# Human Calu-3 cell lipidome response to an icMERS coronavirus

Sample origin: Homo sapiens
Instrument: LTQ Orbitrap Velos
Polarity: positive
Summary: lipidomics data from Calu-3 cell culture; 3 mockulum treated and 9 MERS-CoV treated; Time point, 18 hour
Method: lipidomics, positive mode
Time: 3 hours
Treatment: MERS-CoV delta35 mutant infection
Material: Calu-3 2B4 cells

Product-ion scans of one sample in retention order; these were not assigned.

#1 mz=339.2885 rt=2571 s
[78.963=7, 81.025=17, 85.117=4, 95.043=11, 97.083=11, 109.124=17, 111.103=7, 121.017=11, 123.152=15, 135.037=20, 137.182=7, 139.134=9, 149.073=18, 151.177=4, 159.134=5, 163.170=17, 165.180=5, 177.102=3, 182.067=3, 205.210=3, 207.210=4, 209.204=6, 213.180=5, 226.250=3, 253.981=4, 255.266=4, 265.333=100, 269.320=3, 279.186=5, 281.104=5, 283.330=5, 297.262=7, 298.272=3, 321.313=90, 322.359=37, 323.333=5]

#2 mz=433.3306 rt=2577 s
[83.023=2, 84.997=32, 98.992=14, 126.983=66, 141.015=67, 148.955=12, 166.985=1, 272.831=2, 275.028=98, 287.682=2, 289.066=100, 293.133=25, 307.131=24, 320.941=3, 322.952=2, 415.410=3]

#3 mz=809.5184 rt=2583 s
[184.009=21, 185.024=6, 269.806=5, 381.376=6, 502.509=12, 523.415=14, 526.659=8, 535.368=5, 549.383=11, 584.274=5, 587.587=5, 593.308=5, 624.680=53, 625.393=9, 626.512=35, 637.530=5, 664.576=5, 666.375=5, 688.529=5, 697.186=6, 705.424=8, 713.165=6, 724.605=18, 725.305=7, 749.481=33, 750.649=55, 751.715=19, 752.457=6, 754.253=7, 755.665=6, 765.667=5, 766.473=7, 773.578=5, 791.618=100, 792.588=10, 800.782=15]

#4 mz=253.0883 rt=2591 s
[59.034=6, 95.007=2, 96.970=8, 111.017=1, 115.035=1, 125.099=5, 127.083=2, 128.891=3, 132.970=1, 137.028=2, 138.029=3, 139.063=2, 147.095=1, 150.957=6, 155.035=3, 169.035=7, 175.018=6, 177.107=5, 178.885=3, 180.026=5, 180.831=2, 189.114=5, 192.993=28, 195.027=13, 196.119=9, 196.983=6, 207.217=9, 208.042=1, 209.191=1, 211.009=51, 212.025=1, 217.198=12, 235.091=100, 236.109=7]

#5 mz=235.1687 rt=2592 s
[56.923=1, 81.036=2, 97.084=8, 106.972=3, 109.052=6, 111.111=3, 112.947=1, 118.945=2, 121.005=7, 128.999=16, 132.978=9, 137.111=5, 138.865=2, 145.964=2, 149.088=5, 156.892=3, 172.138=3, 174.031=5, 175.121=19, 176.068=11, 177.092=8, 179.102=51, 180.147=9, 192.120=5, 192.974=100, 194.121=1, 195.016=2, 199.244=4, 217.089=73, 218.112=8]

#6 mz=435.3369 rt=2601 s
[85.084=24, 86.104=13, 99.068=9, 123.055=6, 127.093=72, 128.095=15, 142.187=25, 143.160=11, 149.001=12, 150.077=18, 210.919=12, 269.191=12, 273.003=8, 275.228=40, 276.158=74, 277.230=72, 289.190=30, 290.230=53, 291.220=60, 294.176=30, 295.217=28, 308.233=13, 309.198=42, 321.000=25, 323.006=55, 324.336=12, 325.107=6, 375.449=13, 377.328=19, 391.270=12, 393.460=7, 399.403=6, 417.460=100, 418.458=35, 425.925=7, 427.273=8]

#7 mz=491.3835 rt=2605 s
[128.992=10, 154.952=22, 209.221=5, 229.138=5, 245.079=5, 270.248=20, 277.306=7, 307.270=6, 323.231=6, 335.244=6, 347.199=9, 349.369=5, 362.271=4, 374.244=6, 377.270=7, 387.194=7, 391.435=6, 393.330=4, 404.261=3, 406.898=27, 409.105=9, 415.310=3, 417.470=7, 427.332=3, 429.348=5, 431.415=17, 433.004=23, 435.272=6, 446.386=25, 448.476=5, 455.466=5, 461.378=4, 462.097=5, 473.449=100, 474.364=29, 482.992=16]

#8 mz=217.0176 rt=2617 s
[83.106=7, 89.069=5, 103.131=2, 112.943=2, 115.046=4, 129.030=5, 130.022=3, 133.071=1, 147.114=1, 155.067=42, 157.089=32, 158.020=1, 161.198=2, 171.190=4, 173.075=71, 175.089=4, 199.178=100, 200.158=5]

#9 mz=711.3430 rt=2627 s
[155.010=1, 337.312=1, 339.214=1, 391.287=3, 443.338=1, 447.489=1, 449.379=2, 506.182=1, 526.590=1, 565.995=2, 566.598=3, 575.657=3, 591.358=1, 607.605=1, 612.841=2, 613.699=2, 615.568=1, 625.679=3, 635.723=1, 637.821=3, 648.955=1, 651.649=4, 653.681=1, 667.645=2, 676.247=1, 693.360=16, 694.382=100, 695.482=2]

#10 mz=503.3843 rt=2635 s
[128.983=8, 177.178=7, 221.215=9, 229.145=11, 238.090=11, 281.038=34, 299.358=8, 301.124=10, 309.154=14, 319.225=6, 321.176=7, 335.267=12, 339.061=7, 341.209=27, 344.201=19, 363.060=6, 386.060=7, 391.482=14, 399.120=10, 413.305=7, 415.190=31, 419.453=15, 421.283=8, 427.420=6, 429.206=19, 439.439=19, 441.277=10, 442.842=16, 445.429=19, 454.460=17, 459.360=32, 462.241=20, 476.254=11, 485.470=100, 486.466=96, 494.814=11]

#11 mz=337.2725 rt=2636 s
[83.038=7, 90.992=8, 93.019=11, 95.046=25, 97.054=15, 109.058=18, 119.033=7, 121.052=8, 123.096=15, 125.099=15, 135.107=5, 149.073=29, 161.154=14, 163.131=12, 163.949=7, 167.170=16, 173.219=12, 179.182=5, 185.107=5, 195.243=14, 203.198=10, 205.133=7, 207.070=11, 221.225=8, 243.222=10, 245.250=26, 252.960=7, 255.263=6, 259.099=8, 277.284=54, 279.151=71, 283.335=6, 289.301=8, 293.290=9, 319.291=100, 320.275=18]

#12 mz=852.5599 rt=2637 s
[286.976=100, 309.235=13, 341.338=13, 388.239=10, 435.175=14, 442.275=10, 451.375=10, 456.354=9, 497.082=13, 509.234=22, 553.515=19, 560.283=9, 611.526=11, 616.461=21, 619.482=13, 653.523=43, 667.611=24, 685.529=9, 707.086=11, 718.844=16, 735.588=14, 740.590=10, 765.500=39, 767.340=41, 768.027=16, 778.826=9, 779.758=30, 791.432=11, 792.435=30, 793.767=37, 797.550=9, 805.414=11, 808.496=12, 815.919=12, 834.671=68, 844.652=15]
